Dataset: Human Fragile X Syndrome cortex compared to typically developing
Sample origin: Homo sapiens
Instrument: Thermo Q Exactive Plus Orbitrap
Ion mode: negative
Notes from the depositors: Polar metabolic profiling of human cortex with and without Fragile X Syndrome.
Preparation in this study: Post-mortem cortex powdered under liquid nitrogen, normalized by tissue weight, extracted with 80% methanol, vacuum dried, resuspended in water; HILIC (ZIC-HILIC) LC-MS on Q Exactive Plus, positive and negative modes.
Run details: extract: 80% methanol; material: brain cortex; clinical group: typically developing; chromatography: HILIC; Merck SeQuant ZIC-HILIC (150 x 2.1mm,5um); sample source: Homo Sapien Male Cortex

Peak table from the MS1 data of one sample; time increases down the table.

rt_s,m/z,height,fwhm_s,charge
542,329.048,4.6e4,14,-
544,73.028,3.5e5,7,-
544,269.089,2.9e5,13,-
544,329.060,2.8e5,11,1
544,211.001,1.3e5,9,-
544,346.055,1.1e5,23,1
544,235.170,5.0e4,4,-
544,241.093,4.4e4,18,-
544,90.043,4.2e4,10,-
544,154.014,4.1e4,7,-
545,283.105,3.5e5,22,1
545,246.146,2.5e5,18,1
545,251.079,1.9e5,18,1
545,278.088,9.1e4,20,-
545,248.984,6.8e4,11,-
545,112.984,6.0e4,57,-
545,374.157,5.9e4,51,-
545,303.024,4.8e4,13,-
545,221.066,4.5e4,24,-
545,236.077,4.4e4,13,-
547,186.040,3.8e5,16,-
547,320.988,2.0e5,13,-
547,267.072,1.9e5,18,-
547,133.026,1.8e5,16,-
547,116.006,1.1e5,9,-
547,235.039,7.7e4,16,-
547,304.044,7.4e4,6,-
547,620.138,1.4e5,13,1
547,322.983,6.6e4,16,-
548,308.099,9.6e4,16,-
548,340.126,7.3e4,18,-
548,78.965,6.5e4,30,-
548,224.023,5.5e4,7,-
548,153.066,5.2e4,13,-
548,326.026,4.8e4,10,-
548,428.027,3.8e5,17,1
550,487.101,3.5e5,19,1
550,132.034,2.8e5,10,-
550,172.009,1.9e5,17,-
550,287.038,1.5e5,13,1
550,118.050,1.3e5,26,-
550,173.008,1.1e5,23,-
550,132.045,1.0e5,16,-
550,132.023,9.9e4,7,-
550,131.980,9.2e4,6,-
550,142.050,7.5e4,20,-
550,169.985,6.4e4,11,-
550,230.022,5.5e4,14,-
550,100.039,4.6e4,7,-
551,154.011,4.2e5,17,-
551,298.070,3.0e5,16,1
551,474.147,1.9e5,13,-
551,275.043,1.5e5,16,-
551,302.534,1.3e5,7,-
551,89.020,9.3e4,7,-
551,198.954,5.0e4,24,-
551,580.123,4.7e4,19,-
551,294.029,4.2e4,14,-
551,309.019,4.1e4,10,-
552,323.029,1.9e5,19,-
552,205.960,1.2e5,24,-
552,268.086,5.2e4,19,-
552,174.115,4.9e4,10,-
553,331.126,8.3e4,26,-
554,99.007,3.4e5,10,-
554,613.141,2.5e5,20,1
554,121.028,2.5e5,6,1
554,230.114,2.2e5,16,1
554,607.079,1.9e5,22,1
554,429.059,7.9e4,20,-
554,165.018,7.5e4,27,-
554,320.110,6.8e4,27,-
554,428.057,5.7e4,13,-
554,339.015,5.6e4,10,-
554,322.045,2.1e5,21,-
555,190.017,1.8e5,24,-
555,296.038,1.3e5,20,-
555,618.086,6.0e4,22,-
555,159.077,5.9e4,17,-
555,121.050,5.5e4,6,-
555,218.067,4.9e4,13,-
555,301.163,4.3e4,20,-
557,280.104,6.3e4,16,-
558,103.039,1.8e5,32,-
558,417.163,1.4e5,24,-
558,361.173,7.2e4,16,1
558,122.024,6.8e4,23,-
558,207.955,5.4e4,17,-
558,361.136,5.3e4,30,1
558,242.078,3.9e5,20,-
558,251.004,1.7e5,10,-
560,99.007,3.9e5,6,-
560,273.157,1.5e5,17,-
560,95.979,1.3e5,262,-
560,174.050,1.2e5,10,-
560,328.981,1.2e5,13,-
560,90.970,1.1e5,37,-
560,86.023,5.7e4,22,-
560,74.032,5.5e4,17,-
561,85.028,1.7e5,23,-
561,172.957,1.3e5,20,-
561,172.024,1.1e5,17,-
561,89.020,8.6e4,7,-
561,154.946,7.0e4,19,-
561,347.121,6.3e4,25,-
561,83.012,4.5e4,22,-
563,229.083,4.2e5,16,1
563,447.149,1.1e5,13,-
563,317.110,7.0e4,23,-
563,127.075,6.2e4,40,-
563,342.071,5.1e4,32,-
563,243.027,4.1e4,10,-
563,303.013,4.4e4,9,-
564,107.035,3.9e5,6,-
564,121.028,3.1e5,33,-
564,132.056,2.1e5,9,-
564,109.040,1.5e5,10,-
564,120.056,9.9e4,10,-
564,174.051,8.9e4,9,-
564,148.051,8.8e4,4,-
564,171.066,8.7e4,12,-
564,83.024,8.0e4,10,-
564,91.029,7.0e4,6,-
564,121.051,7.0e4,9,-
564,303.131,6.8e4,16,1
564,163.061,5.4e4,7,-
564,108.019,5.4e4,22,-
564,154.014,5.3e4,17,-
564,105.045,5.1e4,7,-
564,92.024,4.9e4,7,-
564,357.104,4.7e4,21,-
564,243.082,4.5e4,20,-
564,110.024,4.4e4,19,-
564,260.999,4.1e4,10,-
565,87.007,3.5e5,14,-
565,290.100,1.6e5,27,-
565,346.126,1.4e5,25,1
565,241.012,1.3e5,23,-
565,289.116,1.2e5,16,1
565,360.142,1.1e5,15,-
565,260.136,7.7e4,16,-
565,297.956,6.8e4,10,-
565,217.989,6.6e4,19,-
565,271.105,5.3e4,16,-
565,213.078,4.9e4,29,-
566,381.091,4.6e4,14,-
567,171.040,4.3e5,20,1
567,120.011,1.9e5,22,-
567,74.992,1.3e5,35,-
567,111.008,1.2e5,17,-
567,127.050,1.0e5,33,-
567,80.964,7.0e4,19,-
567,463.114,6.9e4,16,1
567,141.066,6.8e4,20,-
567,278.034,6.5e4,22,-
567,268.050,5.7e4,7,-
567,265.050,5.5e4,13,-
567,252.924,4.4e4,7,-
567,259.971,1.3e5,14,-
567,358.066,7.0e4,7,-
567,234.913,6.6e4,8,-
567,396.115,6.2e4,17,-
567,325.078,5.5e4,10,-
568,106.040,3.3e5,6,-
568,189.051,1.9e5,13,-
568,357.948,8.5e4,14,-
568,275.125,7.7e4,16,-
568,287.029,6.6e4,7,-
568,377.922,5.8e4,12,-
568,301.044,5.5e4,9,-
568,151.984,5.3e4,19,-
568,266.968,4.9e4,9,-
568,259.013,4.5e4,12,-
569,399.047,9.3e4,9,1
569,439.086,4.6e4,13,-
569,459.032,4.5e4,8,-
569,429.021,4.3e4,7,-
570,199.001,4.4e5,12,-
570,133.013,2.6e5,6,-
570,283.046,2.1e5,13,1
570,202.119,2.0e5,20,-
570,253.050,2.0e5,13,-
570,359.056,1.9e5,13,1
570,145.013,1.0e5,27,-
570,240.020,8.7e4,16,1
570,89.020,8.1e4,14,-
570,231.027,6.5e4,13,-
570,336.993,6.0e4,12,-
570,455.912,4.8e4,15,-
570,331.055,4.7e4,10,-
570,192.022,4.4e4,13,-
571,347.040,1.6e5,19,-
571,209.030,1.3e5,16,-
571,281.031,7.7e4,16,-
571,480.113,4.1e4,16,-
573,326.989,2.4e5,13,-
573,232.130,2.2e5,17,1
573,259.141,1.2e5,18,-
573,96.959,1.1e5,7,-
573,296.978,7.6e4,9,-
573,287.148,5.6e4,13,-
573,176.926,5.6e4,6,-
573,379.034,1.3e5,30,-
574,138.979,5.8e4,13,-
574,288.997,5.1e4,7,-
574,382.136,5.4e4,20,1
576,245.114,9.9e4,16,1
576,317.039,6.6e4,22,-
576,264.066,6.4e4,23,-
576,209.012,6.3e4,10,-
576,555.865,5.7e4,13,-
576,153.091,4.4e4,29,-
577,98.973,3.9e5,9,-
577,219.978,1.7e5,16,-
577,457.889,1.7e5,13,-
577,176.927,1.6e5,7,-
577,433.943,4.9e4,13,-
578,201.051,4.1e5,25,1
578,134.016,3.8e5,7,-
578,96.965,3.6e5,7,-
578,194.936,1.5e5,9,-
578,362.051,9.3e4,19,-
578,195.950,8.5e4,12,-
578,148.043,5.9e4,37,-
578,335.966,5.4e4,14,-
578,531.920,5.1e4,13,-
578,307.008,4.4e4,13,-
580,179.988,1.2e5,276,-
580,96.973,9.8e4,6,-
580,213.185,6.7e4,23,-
580,177.939,5.8e4,20,-
580,110.999,4.8e4,42,-
580,167.996,4.7e4,12,-
580,118.050,4.6e4,10,-
580,488.878,7.0e4,13,-
581,198.917,1.7e5,36,-
581,398.886,9.3e4,18,-
581,216.916,8.6e4,24,-
581,358.102,7.2e4,14,-
581,231.135,6.4e4,14,-
581,239.034,5.2e4,17,-
583,196.950,4.1e5,24,-
583,246.073,3.2e5,26,1
583,178.939,3.1e5,26,-
583,316.869,2.9e5,14,-
583,80.962,2.9e5,19,-
583,136.948,2.0e5,27,-
583,390.901,1.9e5,18,-
583,601.139,1.4e5,29,1
583,133.006,1.2e5,20,-
583,230.126,1.1e5,20,-
583,294.928,6.5e4,7,-
583,308.058,5.9e4,22,-
583,175.946,5.8e4,12,-
583,303.095,5.7e4,20,-
583,150.055,5.6e4,40,-
583,474.813,5.4e4,23,-
583,198.905,5.0e4,10,-
583,266.088,4.5e4,20,-
583,103.002,4.2e4,23,-
583,314.893,7.0e4,17,1
583,484.085,5.0e4,14,-
583,344.050,4.6e4,19,-
584,228.062,2.2e5,20,-
584,610.800,1.6e5,13,-
584,386.108,1.0e5,13,-
584,298.859,9.0e4,13,-
584,217.119,8.0e4,16,-
584,152.926,7.0e4,26,-
584,204.990,6.8e4,10,-
584,554.779,6.4e4,14,-
584,330.880,6.4e4,13,-
584,652.757,5.6e4,14,-
584,270.216,4.4e4,59,-
584,288.131,2.4e5,17,-
584,270.121,1.4e5,20,1
584,380.945,8.7e4,14,-
584,634.746,4.3e4,13,-
586,412.870,2.1e5,24,1
586,118.950,1.3e5,22,-
586,135.944,8.5e4,16,-
586,169.097,7.4e4,42,-
586,159.102,6.3e4,40,-
586,232.902,4.3e4,27,-
587,478.922,1.0e5,14,1
587,207.044,8.2e4,20,-
587,552.959,7.3e4,10,1
587,194.996,7.1e4,19,-
587,162.957,6.0e4,49,-
587,213.078,5.6e4,11,-
587,436.828,1.5e5,23,1
587,400.124,4.7e4,13,-
588,314.906,3.6e5,24,-
588,115.075,3.2e5,414,-
588,319.037,2.7e5,15,-
588,133.008,2.4e5,11,-
588,231.098,2.2e5,18,1
588,78.955,2.2e5,7,-
588,134.027,9.3e4,19,-
588,416.842,8.7e4,16,-
588,78.980,7.6e4,19,-
588,534.805,6.7e4,13,-
588,235.076,6.6e4,14,-
588,145.097,5.8e4,11,-
588,135.044,4.5e4,49,-
590,260.125,2.9e5,27,1
590,123.044,2.0e5,295,-
590,242.114,1.6e5,17,-
590,412.883,1.3e5,20,-
590,132.997,7.5e4,11,-
590,133.022,4.9e4,11,-
590,276.980,4.4e4,19,-
590,371.538,4.2e4,6,-
591,135.017,3.9e5,21,-
591,71.012,3.6e5,13,-
591,133.017,2.5e5,19,-
591,302.147,2.5e5,19,-
591,96.959,2.0e5,13,-
591,72.992,1.5e5,17,-
591,133.020,1.2e5,13,-
591,74.992,8.6e4,7,-
591,409.146,8.2e4,12,1
591,132.963,7.7e4,17,-
591,152.995,4.5e4,23,-
593,168.990,2.1e5,20,-
593,423.161,1.2e5,10,-
593,194.955,1.0e5,13,-
593,210.007,6.7e4,11,-
593,349.022,5.3e4,13,-
593,351.038,4.1e4,11,-
594,238.977,4.2e5,9,1
594,274.025,2.0e5,9,-
594,237.980,1.0e5,9,-
594,129.055,1.0e5,441,-
594,259.012,7.6e4,20,-
594,364.985,6.6e4,11,-
594,437.177,5.0e4,17,-
594,266.968,4.7e4,6,-
594,431.038,4.2e4,14,-
594,201.113,4.2e4,16,-
594,402.995,1.7e5,11,1
594,394.846,7.3e4,8,-
594,290.981,6.4e4,8,-
594,517.946,5.2e4,10,-
596,71.012,3.7e5,6,-
596,311.169,3.6e5,21,1
596,107.035,1.4e5,6,-
596,259.014,7.3e4,17,-
596,496.933,6.7e4,7,-
596,185.118,6.1e4,63,-
596,593.090,5.4e4,9,-
596,308.992,4.8e4,10,-
596,424.165,4.4e4,7,-
596,238.899,7.8e4,9,-
597,189.003,1.9e5,13,-
597,96.972,1.8e5,21,-
597,256.910,1.2e5,7,-
597,415.076,1.1e5,16,-
597,494.001,8.3e4,10,-
597,182.996,6.4e4,39,-
597,297.019,6.4e4,10,-
597,449.079,5.5e4,10,-
597,396.023,4.7e4,14,-
597,238.906,4.2e4,7,-
597,316.954,1.8e5,9,-
597,340.203,4.6e4,20,-
597,333.043,4.2e4,14,-
598,325.184,3.6e5,22,1
598,314.880,2.5e5,10,-
598,398.956,2.4e5,7,1
598,96.965,2.0e5,11,-
598,170.996,1.6e5,95,-
598,265.148,1.4e5,47,-
598,255.913,1.3e5,9,-
598,202.942,1.3e5,16,-
598,237.902,1.2e5,9,-
598,296.870,1.1e5,10,-
598,379.069,9.3e4,14,1
598,446.977,7.2e4,9,-
598,549.063,6.6e4,9,-
598,372.118,5.8e4,19,-
598,369.977,5.6e4,13,-
598,527.958,5.4e4,22,-
598,178.977,5.2e4,6,-
598,97.149,5.1e4,33,-
598,138.019,4.8e4,6,-
598,135.944,4.5e4,6,-
598,333.039,4.2e4,17,-
599,416.966,7.6e4,9,-
599,579.074,4.3e4,7,-
600,505.989,2.6e5,23,-
600,339.200,1.9e5,21,-
600,287.029,1.8e5,10,-
600,199.001,1.6e5,30,-
600,298.046,1.6e5,14,-
600,113.023,1.2e5,21,-
600,96.008,1.2e5,7,-
600,109.040,1.1e5,10,-
600,96.978,8.2e4,6,-
600,171.006,7.6e4,14,-
